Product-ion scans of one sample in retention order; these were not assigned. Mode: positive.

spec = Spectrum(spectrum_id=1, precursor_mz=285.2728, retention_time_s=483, ms2=[
    (85.103, 943),
    (93.068, 929),
    (97.066, 486),
    (109.106, 666),
    (109.849, 250),
    (165.091, 999),
    (197.075, 707),
    (209.115, 777),
    (261.889, 264),
    (262.888, 291),
    (268.274, 985),
    (268.974, 583),
    (282.801, 527)
])

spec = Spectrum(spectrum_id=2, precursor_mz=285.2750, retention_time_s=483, ms2=[
    (89.053, 999),
    (117.094, 692),
    (125.097, 830),
    (169.944, 277),
    (194.864, 553),
    (201.203, 891),
    (243.188, 415),
    (261.885, 599),
    (262.237, 400),
    (283.144, 799),
    (283.199, 523)
])

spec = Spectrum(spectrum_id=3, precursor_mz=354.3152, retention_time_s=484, ms2=[
    (75.025, 51),
    (76.999, 44),
    (97.103, 42),
    (101.046, 53),
    (103.055, 37),
    (111.115, 73),
    (113.075, 42),
    (115.060, 38),
    (121.067, 68),
    (131.089, 40),
    (139.148, 46),
    (147.075, 37),
    (185.083, 39),
    (247.848, 39),
    (295.284, 55),
    (313.292, 170),
    (314.295, 88),
    (331.301, 999),
    (332.300, 164),
    (333.302, 65),
    (349.289, 69),
    (354.316, 729)
])

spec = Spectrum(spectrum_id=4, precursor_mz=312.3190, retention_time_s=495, ms2=[
    (97.094, 370),
    (102.090, 999),
    (123.046, 509),
    (124.034, 518),
    (225.083, 296),
    (231.733, 167),
    (242.848, 425),
    (275.208, 305),
    (295.153, 481)
])

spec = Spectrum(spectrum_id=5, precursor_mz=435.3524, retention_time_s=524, ms2=[
    (98.963, 43),
    (98.984, 999),
    (113.131, 162),
    (116.993, 37),
    (189.045, 22),
    (198.936, 37),
    (211.115, 116),
    (265.096, 54),
    (269.173, 29),
    (290.145, 31),
    (295.151, 29),
    (323.195, 29),
    (323.240, 30),
    (435.359, 31)
])

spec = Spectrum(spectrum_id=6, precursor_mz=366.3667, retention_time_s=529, ms2=[
    (95.085, 126),
    (101.045, 75),
    (109.107, 83),
    (111.074, 61),
    (111.106, 113),
    (139.104, 69),
    (170.162, 80),
    (177.149, 97),
    (178.176, 80),
    (181.160, 68),
    (191.181, 69),
    (198.170, 73),
    (226.212, 63),
    (233.235, 62),
    (235.091, 58),
    (254.248, 59),
    (282.282, 106),
    (311.309, 57),
    (331.329, 75),
    (332.344, 58),
    (349.340, 113),
    (366.370, 999)
])

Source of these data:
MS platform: maXis
Preparation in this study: Mouse samples and SA113 culture extracts (EtOAc/CHCl3 or MeOH) analysed by LC-MS on a maXis qTOF instrument.
Run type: standard
Material: standard mix of six compounds
Title: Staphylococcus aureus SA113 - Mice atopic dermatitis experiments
